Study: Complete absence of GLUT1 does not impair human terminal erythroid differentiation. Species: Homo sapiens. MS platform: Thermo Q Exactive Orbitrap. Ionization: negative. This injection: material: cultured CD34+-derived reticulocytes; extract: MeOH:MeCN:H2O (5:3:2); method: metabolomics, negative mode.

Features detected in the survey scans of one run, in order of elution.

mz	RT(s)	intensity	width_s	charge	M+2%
241.1077	102	1.4e4	3	-	-
146.9221	102	1.4e4	15	-	-
106.0395	102	1.3e4	4	-	-
217.1439	102	4.6e3	3	-	-
297.1340	102	3.4e3	2	-	-
198.0400	102	3.4e3	3	-	-
316.8900	102	3.2e3	3	-	-
110.0233	102	3.1e3	5	-	-
182.0085	102	6.6e4	2	-	-
306.0764	102	4.3e4	4	1	-
231.1233	102	4.0e4	2	-	-
159.1015	102	3.7e4	5	1	-
225.1128	102	2.8e4	3	-	-
231.1597	102	1.6e4	3	-	-
362.1723	102	1.5e4	2	-	-
305.1393	102	1.1e4	2	-	-
171.0472	102	1.1e4	4	-	-
287.1498	102	8.7e3	3	-	-
165.0910	102	7.7e3	2	-	-
138.0547	102	5.3e3	4	-	-
150.0548	102	4.8e3	9	-	-
92.9275	102	4.6e3	5	-	-
150.9876	102	3.1e3	4	-	-
164.0706	103	5.7e4	3	-	-
167.0190	103	5.6e4	3	-	-
229.1440	103	4.2e4	3	1	-
183.0038	103	4.1e4	2	-	-
179.0704	103	2.1e4	3	-	-
213.1127	103	1.7e4	4	-	-
237.1127	103	1.5e4	4	-	-
166.0499	103	1.0e4	3	-	-
329.1144	103	6.9e3	2	-	-
165.0546	103	6.4e3	7	-	-
139.1115	103	5.9e3	5	-	-
89.9241	103	4.8e3	16	-	-
211.0969	103	4.0e4	3	-	-
191.1069	103	2.8e4	3	-	-
425.1640	103	2.4e4	2	-	-
301.1655	103	1.4e4	2	-	-
168.1019	103	1.2e4	3	-	-
342.2283	103	1.2e4	2	-	-
125.0957	103	1.1e4	6	-	-
195.0655	103	1.0e4	2	-	-
148.9176	103	7.5e3	12	-	-
283.1548	103	7.3e3	4	-	-
285.1705	103	6.9e3	5	-	-
226.9654	103	6.3e3	12	-	-
281.1393	103	6.0e3	3	-	-
179.1067	103	4.7e3	4	-	-
197.0195	104	5.5e4	2	-	-
227.1284	104	3.3e4	3	-	-
160.9379	104	2.3e4	14	-	-
149.0595	104	1.9e4	3	-	-
208.9603	104	1.6e4	13	-	-
269.1393	104	1.3e4	5	-	-
163.1117	104	1.3e4	3	-	-
192.9280	104	1.2e4	13	-	-
127.0750	104	1.1e4	4	-	-
335.1013	104	1.1e4	3	-	-
223.0967	104	1.1e4	3	-	-
127.1114	104	1.0e4	4	-	-
257.1393	104	1.0e4	6	-	-
193.0862	104	1.0e4	5	-	-
162.9333	104	9.7e3	15	-	-
240.9813	104	9.1e3	12	-	-
285.1341	104	5.5e3	7	-	-
150.9460	104	4.7e3	12	-	-
146.9957	104	4.3e3	12	-	-
299.1498	104	3.7e3	6	-	-
136.9311	104	3.6e3	11	-	-
228.1600	104	6.3e4	2	-	-
187.1330	104	4.8e4	4	1	-
253.1443	104	4.3e4	3	1	-
225.0071	104	4.2e4	2	-	-
187.0090	104	4.2e4	11	-	-
130.9822	104	3.9e4	14	1	15
309.1707	104	3.8e4	4	-	-
315.1812	104	3.4e4	2	-	-
84.9891	104	3.3e4	12	-	-
325.1655	104	2.5e4	6	1	-
239.1285	104	2.4e4	3	-	-
197.1176	104	2.2e4	5	-	-
247.1369	104	1.9e4	2	-	-
206.9438	104	1.6e4	14	-	-
209.1178	104	1.3e4	3	-	-
144.9222	104	1.1e4	6	-	-
222.9761	104	1.0e4	7	-	-
141.1272	104	9.2e3	2	-	-
255.1233	104	9.0e3	5	-	-
271.1551	104	8.9e3	5	-	-
148.9485	104	8.6e3	7	-	-
162.9640	104	7.7e3	8	-	-
307.1549	104	7.4e3	3	-	-
156.9199	104	7.1e3	10	-	-
253.1059	104	7.0e3	6	-	-
183.1381	104	6.8e3	5	-	-
208.9392	104	6.7e3	11	-	-
299.1862	104	6.6e3	6	-	-
129.0029	104	6.1e3	13	-	-
256.9592	104	5.9e3	10	-	-
153.1273	104	5.3e3	3	-	-
175.9677	104	5.2e3	3	-	-
194.9234	104	4.5e3	13	-	-
156.9981	104	4.4e3	4	-	-
254.9970	104	4.0e3	12	-	-
225.1491	105	5.8e4	2	-	-
243.1598	105	5.7e4	2	-	-
323.1496	105	1.9e4	3	-	-
76.9684	105	1.3e4	4	-	-
157.0678	105	1.2e4	6	-	-
255.1600	105	1.1e4	5	-	-
218.9492	105	1.1e4	9	-	-
259.1548	105	1.0e4	6	-	-
197.1538	105	1.0e4	3	-	-
223.1336	105	9.0e3	6	-	-
265.1431	105	8.7e3	3	-	-
164.9261	105	8.1e3	8	-	-
177.0943	105	5.4e3	3	-	-
242.9432	105	5.1e3	12	-	-
161.0628	105	5.0e3	4	-	-
341.1602	105	4.6e3	5	-	-
79.9560	105	4.2e3	5	-	-
176.9693	105	4.2e3	15	-	-
178.9480	105	3.2e3	9	-	-
277.1443	105	6.6e4	2	-	-
248.0797	105	5.0e4	2	-	-
227.9893	105	3.0e4	2	-	-
497.1671	105	3.0e4	2	-	-
261.1529	105	1.3e4	3	-	-
297.1704	105	1.1e4	6	-	-
263.1649	105	6.7e3	3	-	-
155.1430	105	6.1e3	3	-	-
283.1180	105	4.5e3	4	-	-
265.1808	106	2.6e4	2	-	-
237.1493	106	2.5e4	4	-	-
267.1233	106	1.7e4	3	-	-
118.9253	106	1.6e4	4	-	-
295.1548	106	9.8e3	4	-	-
301.1206	106	8.4e3	2	-	-
201.1488	106	3.3e4	3	-	-
209.1540	106	2.1e4	4	-	-
163.0753	106	1.9e4	3	-	-
108.0440	106	5.6e3	4	-	-
199.1331	107	7.1e4	4	1	-
211.1333	107	6.4e4	3	1	-
94.9790	107	6.2e4	12	-	-
183.0441	107	2.3e4	21	-	-
180.9720	107	2.2e4	10	-	-
377.0216	107	2.1e4	5	-	-
311.1864	107	2.1e4	2	-	-
251.1286	107	1.9e4	2	-	-
141.0908	107	1.9e4	5	-	-
92.9998	107	1.7e4	11	-	-
162.9670	107	1.6e4	12	-	-
175.0785	107	1.6e4	5	-	-
152.9769	107	1.1e4	9	-	-
380.0506	107	8.2e3	4	-	-
169.1587	107	7.3e3	2	-	-
178.9418	107	7.0e3	11	-	-
343.0622	107	6.6e3	4	-	-
145.0313	107	5.4e3	13	-	-
271.1913	107	4.9e3	3	-	-
165.0182	107	3.7e3	4	-	-
286.0829	107	6.3e4	6	1	7
318.9795	107	6.2e4	2	-	-
128.9581	107	4.7e4	10	-	-
300.0434	107	4.7e4	5	1	-
301.0408	107	4.3e4	4	-	-
367.0316	107	4.1e4	6	1	-
583.3600	107	4.1e4	2	-	-
353.0316	107	3.9e4	4	1	44
249.1528	107	3.5e4	2	-	-
177.0910	107	3.2e4	2	-	-
116.9710	107	3.0e4	8	-	-
261.0594	107	2.7e4	7	-	-
157.0106	107	2.5e4	10	-	-
297.0362	107	2.4e4	6	-	-
307.0525	107	2.2e4	7	1	25
163.0785	107	1.4e4	5	-	-
341.0020	107	1.4e4	7	-	-
146.9818	107	1.2e4	8	-	-
375.0401	107	1.1e4	7	-	-
302.0731	107	1.1e4	7	-	-
262.9758	107	1.1e4	9	-	-
375.0524	107	1.0e4	7	-	-
153.0909	107	9.9e3	17	-	-
363.0605	107	9.2e3	4	-	-
257.1755	107	9.0e3	6	-	-
359.0111	107	8.4e3	6	-	-
357.0031	107	7.7e3	5	-	-
297.1343	107	7.5e3	3	-	-
435.0194	107	7.4e3	5	-	-
487.1484	107	7.3e3	5	-	-
279.0481	107	7.0e3	4	-	-
333.1738	107	6.8e3	2	-	-
138.9091	107	6.7e3	10	-	-
342.9983	107	6.3e3	5	-	-
323.0301	107	6.3e3	5	-	-
321.0683	107	6.1e3	7	-	-
389.0140	107	6.0e3	3	-	-
297.0235	107	5.1e3	3	-	-
111.0073	107	4.8e3	3	-	-
365.0235	107	4.2e3	2	-	-
125.0594	107	3.9e3	8	-	-
146.0235	108	4.0e4	9	-	-
321.0806	108	3.5e4	5	-	-
96.9585	108	1.1e4	31	-	-
223.0633	108	7.3e3	5	-	-
164.0342	108	6.8e3	3	-	-
131.0336	108	5.5e3	9	-	-
447.1339	108	3.5e4	1	1	-
215.1645	108	8.9e3	5	-	-
389.0679	108	8.7e3	6	-	-
118.9293	108	8.1e3	8	-	-
171.0263	108	7.9e3	8	-	-
289.1841	108	7.3e3	4	-	-
196.9461	108	5.9e3	7	-	-
378.0216	108	4.8e3	4	-	-
259.0731	108	4.6e3	6	-	-
322.0690	108	4.3e3	5	-	-
82.0394	108	4.1e3	6	-	-
443.1413	109	6.2e4	4	1	16
287.0799	109	5.7e4	6	1	-
339.0027	109	4.3e4	6	1	-
310.1636	109	4.2e4	2	-	-
135.0438	109	4.0e4	6	-	-
215.1102	109	2.9e4	3	-	-
76.9686	109	2.5e4	6	-	-
94.9235	109	2.5e4	9	-	-
264.1581	109	2.3e4	2	-	-
281.1756	109	2.0e4	4	-	-
261.1161	109	1.7e4	3	-	-
530.3015	109	1.6e4	4	-	-
381.0474	109	1.3e4	6	-	-
608.3184	109	1.2e4	5	-	-
329.0469	109	9.3e3	6	-	-
118.9681	109	8.3e3	8	-	-
329.1090	109	8.3e3	5	-	-
321.0260	109	7.1e3	5	-	-
130.9562	109	3.8e3	4	-	-
97.0643	109	3.8e3	4	-	-
162.1025	109	3.8e3	5	-	-
368.9764	109	4.9e4	2	-	-
554.3460	109	2.7e4	4	1	-
142.9739	109	2.3e4	9	-	-
276.0538	109	1.9e4	6	-	-
267.1602	109	1.9e4	4	-	-
194.9878	109	1.8e4	9	-	-
222.0654	109	1.1e4	5	-	-
480.3090	109	9.0e3	4	-	-
503.1083	109	8.4e3	5	-	-
152.9667	109	8.3e3	6	-	-
556.3254	109	8.0e3	2	-	-
323.0389	109	7.5e3	6	-	-
156.9897	109	7.4e3	9	-	-
278.0506	109	6.6e3	4	-	-
209.0037	109	6.2e3	6	-	-
152.9380	109	5.9e3	8	-	-
622.3344	109	5.7e3	5	-	-
462.1165	109	5.6e3	13	-	-
329.2332	110	3.6e4	3	-	-
435.2021	110	2.5e4	1	-	-
277.0153	110	1.7e4	3	-	-
301.0055	110	1.4e4	2	-	-
151.0052	110	1.2e4	3	-	-
557.3210	110	7.2e3	5	-	-
279.0127	110	6.5e3	2	-	-
101.9793	110	6.1e3	9	-	-
324.0551	110	5.6e3	6	-	-
74.0231	110	5.5e3	6	-	-
108.9004	110	5.1e3	7	-	-
532.2989	110	4.6e3	2	-	-
161.0991	110	5.1e4	10	-	-
75.0071	110	2.3e4	14	-	-
277.1806	110	1.9e4	11	-	-
227.2011	110	1.8e4	15	-	-
150.0079	110	1.8e4	3	-	-
74.9893	110	1.5e4	4	-	-
297.0650	110	1.5e4	7	-	-
184.9150	110	1.5e4	9	-	-
212.0451	110	1.5e4	2	-	-
213.0549	110	1.4e4	3	-	-
295.1372	110	1.3e4	2	-	-
134.0233	110	7.9e3	2	-	-
162.0549	110	5.5e3	3	-	-
376.2257	110	4.0e3	4	-	-
147.0268	110	3.8e3	3	-	-
101.0229	111	2.9e4	13	-	-
162.0185	111	2.0e4	15	-	-
121.9426	111	1.5e4	9	-	-
193.0862	111	1.1e4	5	-	-
300.0255	111	9.4e3	4	-	-
118.0284	111	7.4e3	17	-	-
206.8971	111	6.8e3	10	-	-
140.9848	111	5.8e3	8	-	-
351.0720	111	5.5e3	3	-	-
194.9049	111	7.1e4	10	-	-
299.0264	111	5.2e4	3	-	-
225.0071	111	5.0e4	4	-	-
129.9744	111	4.3e4	8	-	-
119.9455	111	4.1e4	9	-	-
242.0375	111	3.7e4	3	-	-
87.0072	111	3.6e4	12	-	-
92.9264	111	3.5e4	8	-	-
129.0543	111	3.5e4	16	-	-
378.2413	111	3.0e4	8	-	-
115.0386	111	2.9e4	14	-	-
256.1916	111	2.8e4	2	-	-
172.9568	111	2.7e4	11	-	-
253.0929	111	2.7e4	8	-	-
243.0354	111	2.5e4	3	-	-
104.9523	111	2.5e4	9	-	-
205.1065	111	2.4e4	8	-	-
594.1226	111	2.2e4	15	1	-
182.9876	111	2.1e4	5	-	-
171.1379	111	2.1e4	13	-	-
201.9053	111	2.1e4	7	-	-
185.0598	111	2.0e4	18	-	-
349.2037	111	1.9e4	4	-	-
199.1695	111	1.9e4	13	-	-
743.1394	111	1.6e4	12	-	-
295.0856	111	1.6e4	8	-	-
461.1158	111	1.6e4	18	-	-
174.8861	111	1.5e4	10	-	-
263.1284	111	1.5e4	3	-	-
287.0443	111	1.5e4	3	-	-
98.0232	111	1.4e4	22	-	-
815.5539	111	1.3e4	13	-	-
122.0233	111	1.2e4	13	-	-
195.9049	111	1.1e4	10	-	-
117.0542	111	1.0e4	14	-	-
154.9461	111	1.0e4	12	-	-
88.0388	111	9.9e3	9	-	-
174.0008	111	9.5e3	8	-	-
161.0444	111	9.1e3	14	-	-
216.0126	111	8.5e3	17	-	-
745.1387	111	8.5e3	14	-	-
251.1126	111	8.2e3	6	-	-
248.9600	111	8.0e3	9	-	-
595.1002	111	7.7e3	13	-	-
163.0389	111	7.6e3	8	-	-
142.0496	111	7.5e3	5	-	-
521.0828	111	6.7e3	12	-	-
213.1854	111	6.5e3	8	-	-
114.0182	111	6.2e3	14	-	-
176.8831	111	6.0e3	7	-	-
88.0024	111	5.9e3	11	-	-
170.9431	111	5.8e3	7	-	-
84.0268	111	5.6e3	3	-	-
198.9309	111	4.8e3	6	-	-
729.1780	111	4.7e3	7	-	-
345.0497	112	5.7e4	8	1	12
283.1036	112	3.5e4	8	-	-
118.9254	112	3.3e4	10	-	-
143.0700	112	3.2e4	18	-	-
155.0702	112	2.9e4	3	-	-
128.0339	112	1.8e4	11	-	-
131.0700	112	1.5e4	17	-	-
123.9006	112	1.4e4	5	-	-
251.1282	112	1.4e4	4	-	-
232.9242	112	9.7e3	10	-	-
359.0656	112	9.3e3	8	-	-
111.0185	112	9.2e3	10	-	-
185.1537	112	7.6e3	14	-	-
204.1102	112	7.2e3	6	-	-
100.0025	112	6.9e3	12	-	-
137.0343	112	5.7e3	2	-	-
213.1126	112	4.8e3	4	-	-
129.0179	112	4.6e3	6	-	-
566.3461	112	7.2e4	4	1	-
253.1442	112	2.3e4	3	-	-
309.1530	112	1.9e4	2	-	-
580.3618	112	1.4e4	3	-	-
345.1715	112	1.1e4	2	-	-
556.3179	112	8.2e3	2	-	-
337.0174	112	8.1e3	5	-	-
373.2414	112	7.6e3	10	-	-
256.8461	112	6.3e3	9	-	-
177.0546	112	5.1e3	3	-	-
231.1749	113	7.1e4	2	-	-
239.0668	113	5.9e4	1	-	-
323.1063	113	5.9e4	1	-	-
375.1577	113	5.8e4	1	-	-
365.1402	113	4.9e4	2	-	-
305.0323	113	3.7e4	5	1	-
365.0729	113	3.7e4	1	-	-
169.0859	113	3.5e4	3	-	-
347.1508	113	3.3e4	1	-	-
79.9560	113	2.7e4	2	-	-
125.0957	113	2.3e4	3	-	-
383.0097	113	1.9e4	4	1	-
335.0211	113	1.3e4	5	-	-
79.9548	113	1.1e4	5	-	-
316.8899	113	1.0e4	3	-	-
179.0551	113	1.0e4	11	-	-
173.0808	113	8.8e3	11	-	-
273.0750	113	8.8e3	5	-	-
233.1543	113	8.4e3	9	-	-
371.0841	113	7.5e3	4	-	-
241.2168	113	6.8e3	15	-	-
